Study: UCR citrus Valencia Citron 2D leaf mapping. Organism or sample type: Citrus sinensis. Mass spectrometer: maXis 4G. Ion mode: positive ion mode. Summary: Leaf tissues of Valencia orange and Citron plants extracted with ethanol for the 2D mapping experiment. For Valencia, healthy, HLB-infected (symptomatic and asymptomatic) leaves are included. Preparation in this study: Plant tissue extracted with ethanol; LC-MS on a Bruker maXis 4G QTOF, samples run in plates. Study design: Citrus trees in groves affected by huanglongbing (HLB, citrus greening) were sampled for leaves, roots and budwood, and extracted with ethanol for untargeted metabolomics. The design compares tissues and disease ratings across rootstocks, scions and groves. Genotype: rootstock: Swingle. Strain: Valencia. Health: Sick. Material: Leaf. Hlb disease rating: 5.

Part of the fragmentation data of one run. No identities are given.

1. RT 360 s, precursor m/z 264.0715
158.0159 341
217.0262 541
226.0330 541
234.0464 350
235.0345 874
241.0600 391
244.0315 941
245.0523 891
250.0614 733
253.0699 999

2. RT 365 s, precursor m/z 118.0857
95.9425 64
118.0838 999

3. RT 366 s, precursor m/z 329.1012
183.0800 123
239.0712 176
268.0698 189
269.0743 91
271.0921 169
296.0691 322
297.1120 125
314.0757 265
327.1610 575
329.0966 999

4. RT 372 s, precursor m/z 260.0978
189.0535 250
201.0535 324
205.0519 506
215.0321 253
217.0465 204
227.0693 350
229.0495 999
230.0566 289
244.0750 340
260.0986 636

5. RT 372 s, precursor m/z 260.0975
177.0530 192
205.0498 447
217.0497 413
227.0725 273
228.0736 200
229.0482 891
243.0637 142
244.0726 232
248.9434 157
260.0981 999

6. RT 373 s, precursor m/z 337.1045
189.0701 128
195.0487 108
252.9153 92
276.9761 92
294.9152 131
301.8943 99
310.9374 89
330.9136 99
335.2077 102
337.1061 999

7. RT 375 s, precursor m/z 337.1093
91.0558 48
125.0152 999
126.0178 46
127.0119 192
139.0346 80
194.0506 93
196.0497 48
308.9071 55
335.1123 37
335.2543 131

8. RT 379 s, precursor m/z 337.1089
125.0162 282
127.0102 121
245.9795 61
308.8895 61
311.8961 68
312.9357 80
323.0344 68
323.1964 73
326.9158 68
337.1064 999

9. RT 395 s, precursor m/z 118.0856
76.9282 74
118.0859 999

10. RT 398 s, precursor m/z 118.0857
88.0246 77
118.0866 999

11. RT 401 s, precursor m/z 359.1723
158.9984 135
189.0147 126
226.9569 143
241.9321 143
242.0871 126
331.8834 135
339.0878 156
341.6810 190
343.9232 156
359.1749 999

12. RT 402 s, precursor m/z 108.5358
78.0004 999
87.0049 789
96.0101 710
105.0172 683

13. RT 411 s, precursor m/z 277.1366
147.0348 100
149.0079 83
156.0363 344
167.0214 157
229.9968 119
234.0418 109
234.9567 170
252.9646 88
257.9696 102
277.1389 999

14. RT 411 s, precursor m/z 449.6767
84.0440 242
130.0502 216
177.0329 107
224.0818 56
273.1069 105
277.1418 56
412.1607 112
416.8511 44
441.1616 58
449.6761 999

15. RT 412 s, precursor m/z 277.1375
95.0838 74
130.9999 48
138.0237 35
149.0118 104
156.0361 245
158.9969 26
167.0259 44
234.9521 55
245.1156 31
277.1369 999

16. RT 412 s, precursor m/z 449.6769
76.0394 65
84.0437 207
130.0491 287
177.0295 83
252.0932 54
273.1041 64
282.1131 53
412.1613 105
441.1639 82
449.6766 999

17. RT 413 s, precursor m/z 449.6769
76.0373 49
84.0443 145
130.0495 507
177.0368 49
243.0390 98
257.1150 51
385.1465 61
441.1634 72
441.6598 59
449.6762 999

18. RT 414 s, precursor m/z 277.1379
81.0677 34
93.0712 32
125.0181 32
131.9991 32
149.0111 78
156.0363 237
234.9503 48
252.9610 32
254.9328 35
277.1374 999

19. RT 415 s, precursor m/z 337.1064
134.9408 103
208.0629 122
289.9153 114
296.0779 88
297.8979 96
299.0593 129
317.2213 103
335.1819 103
335.2194 133
337.1031 999

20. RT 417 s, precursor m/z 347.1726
83.0892 85
156.0379 322
189.0050 98
190.0440 101
229.0881 89
260.9133 87
293.0553 78
311.0263 78
311.0659 143
347.1697 999

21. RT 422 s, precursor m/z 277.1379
131.0006 45
149.0105 40
156.0367 78
167.0204 97
213.9197 47
230.0005 41
234.0532 42
251.2605 48
268.1349 54
277.1373 999

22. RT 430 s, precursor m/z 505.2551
155.1005 179
195.0030 986
311.2556 162
341.6997 234
353.7184 153
378.8834 230
390.0565 149
404.8289 166
503.3579 170
505.2590 999

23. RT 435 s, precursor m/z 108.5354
87.0042 259
95.0132 73
97.5118 93
98.5115 999
106.5189 97

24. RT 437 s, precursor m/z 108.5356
77.9985 287
87.0030 999
99.8662 266
105.0154 372

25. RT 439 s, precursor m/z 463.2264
267.0910 180
285.1021 530
303.1152 140
311.2501 327
324.1153 153
335.2635 115
350.1805 77
382.2003 74
412.0016 95
463.2257 999

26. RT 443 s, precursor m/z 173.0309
84.9553 77
143.9987 89
148.9698 94
149.9420 123
150.0108 999
153.0950 153
154.1331 85
161.0338 106
167.9483 94
170.0355 149

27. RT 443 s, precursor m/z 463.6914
84.0409 194
130.0512 396
131.0525 79
183.0457 80
285.0975 80
325.1075 86
399.1711 179
406.8369 118
426.1711 123
463.6912 999

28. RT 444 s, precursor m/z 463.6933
84.0434 284
130.0485 144
177.0332 176
285.0997 278
324.1147 116
335.2602 188
426.1777 158
447.6815 135
455.1863 170
463.6920 999

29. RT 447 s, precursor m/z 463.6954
121.0974 170
282.1078 166
285.1001 586
335.2610 999
336.2593 230
383.0793 178
409.8637 174
412.3551 182
426.1909 202
463.6899 894

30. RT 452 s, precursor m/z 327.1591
183.0850 107
205.0439 115
210.0747 92
241.0453 113
253.0798 124
255.0661 92
259.0927 139
271.0966 191
297.0871 136
327.1624 999

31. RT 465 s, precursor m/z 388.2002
120.9655 246
233.0918 360
331.0848 120
345.2184 999
346.1704 99
346.2094 126
356.0921 93
363.2274 195
379.1974 654
379.6975 189

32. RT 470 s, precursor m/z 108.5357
74.9383 218
78.0037 321
87.0027 999
96.0095 264
105.0256 344

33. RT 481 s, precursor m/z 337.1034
86.0625 97
269.9550 94
270.9215 103
283.8549 100
305.1915 91
312.8947 100
317.9062 97
324.1192 106
335.2195 125
337.1032 999

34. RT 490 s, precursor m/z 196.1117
78.0456 109
152.0252 318
161.0393 468
170.0412 999
172.0408 114
179.0436 295
180.0480 182
185.0286 123
193.0573 386
194.1114 213

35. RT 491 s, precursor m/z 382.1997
212.0783 159
212.1412 174
243.0919 135
253.9522 159
285.0985 512
296.9193 198
303.1108 208
329.8877 188
352.3803 145
382.1984 999

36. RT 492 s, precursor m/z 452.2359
243.0953 71
252.0943 44
267.0920 108
285.1009 397
286.0997 80
303.1100 46
324.1121 237
371.2074 78
388.8963 41
452.2362 999

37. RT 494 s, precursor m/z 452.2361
166.0412 147
180.0727 119
243.0906 112
267.0964 136
285.0881 203
285.1718 133
324.1048 150
392.1844 115
428.8475 140
452.2333 999

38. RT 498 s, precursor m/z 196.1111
79.0518 203
133.9658 223
150.0095 216
161.0364 270
169.0860 196
170.0410 783
174.9724 999
182.0511 439
193.0588 688
196.1124 506

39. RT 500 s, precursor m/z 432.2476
82.0744 215
229.0716 177
247.0807 145
271.3178 136
290.9070 123
341.1041 133
350.1732 136
367.1802 278
385.1905 139
432.2466 999

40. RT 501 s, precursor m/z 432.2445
229.0768 150
247.0861 150
269.1109 93
293.1346 260
349.1680 201
367.1761 137
385.1858 133
387.9894 96
430.7268 110
432.2439 999

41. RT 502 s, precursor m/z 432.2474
81.0683 117
335.1884 99
335.2552 146
367.1783 159
385.1880 213
391.0155 79
396.0144 85
400.7778 85
430.2276 117
432.2446 999

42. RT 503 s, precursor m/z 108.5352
96.0096 282
97.5124 146
98.5130 999
98.5907 70

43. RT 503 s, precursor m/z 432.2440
229.0794 121
247.0796 168
269.1073 111
287.1199 99
335.1886 331
366.8965 139
367.1794 277
385.1870 220
421.7289 119
432.2470 999

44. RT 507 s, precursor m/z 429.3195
224.0776 44
281.1124 44
287.1138 85
317.1991 75
362.1462 46
367.1778 71
385.4409 63
409.1734 48
427.3817 46
429.3219 999

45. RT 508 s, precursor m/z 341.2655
86.0600 51
112.9612 61
248.9168 57
252.9445 59
254.8658 59
264.9647 65
299.8993 107
320.8873 73
334.9110 63
341.2645 999

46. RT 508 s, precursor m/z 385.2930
105.0309 65
254.8680 55
275.0734 63
309.1013 57
318.9001 58
331.0810 79
332.1005 62
356.3546 53
366.1163 115
385.2903 999

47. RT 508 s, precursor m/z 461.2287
97.0281 103
228.0580 109
250.0564 86
275.1235 70
281.1041 86
299.1156 433
324.0638 64
428.8376 126
430.0602 72
461.2282 999

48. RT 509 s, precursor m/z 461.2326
81.0734 124
83.0859 207
183.0443 127
281.1053 186
299.1159 358
308.9195 124
331.1226 131
354.8412 127
380.3489 131
461.2305 999

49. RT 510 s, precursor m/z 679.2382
340.0948 101
420.1642 101
420.3427 111
533.3588 111
543.1976 101
580.2499 98
610.3912 114
622.5605 98
626.2639 107
679.2364 999

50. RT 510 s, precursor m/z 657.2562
441.1906 52
469.1829 114
481.1571 103
569.2421 219
570.2375 80
597.2329 475
598.2357 313
599.2463 86
600.2305 73
657.2575 999

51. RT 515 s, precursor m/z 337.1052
184.8834 91
201.1125 140
261.9046 88
271.8839 123
292.9059 102
293.1459 91
296.2248 112
315.1267 137
335.1597 130
337.1035 999

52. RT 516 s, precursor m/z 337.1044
135.1126 92
143.0933 118
198.9387 129
276.8914 159
281.0732 111
288.9086 129
293.8954 92
295.9796 118
309.8969 114
337.1066 999

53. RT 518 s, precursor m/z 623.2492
288.9158 130
428.8467 151
489.2032 182
499.2130 168
502.3020 147
545.2263 291
588.8955 137
605.2381 249
606.2501 189
623.2577 999

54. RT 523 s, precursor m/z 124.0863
90.9490 39
100.0324 62
109.0395 83
124.0851 999

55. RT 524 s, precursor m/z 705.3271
190.2254 95
475.2175 82
503.2100 67
535.2290 93
607.2540 98
608.2643 999
609.2678 414
610.2721 110
702.5480 77
705.3221 69

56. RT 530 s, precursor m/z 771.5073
343.1606 225
436.1387 201
486.2640 213
586.1596 219
609.4485 839
610.4506 384
611.4670 219
682.6609 207
714.9004 213
771.5032 999

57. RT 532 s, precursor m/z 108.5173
77.9984 466
87.0010 999
96.0101 233

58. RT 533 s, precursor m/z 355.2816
81.0701 999
95.0888 569
185.1242 534
263.2406 723
283.2307 585
288.9170 895
315.7142 534
331.0524 585
332.3036 844
336.3771 637

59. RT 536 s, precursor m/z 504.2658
235.0778 141
269.1085 234
287.1119 182
317.1770 141
330.3810 204
335.2580 167
365.6705 160
455.2300 498
501.0901 178
504.2628 999

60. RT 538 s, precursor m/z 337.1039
153.0696 115
189.0068 335
215.0334 159
285.1727 118
300.9150 139
308.1848 107
317.1781 127
335.1420 182
335.1814 118
337.1043 999
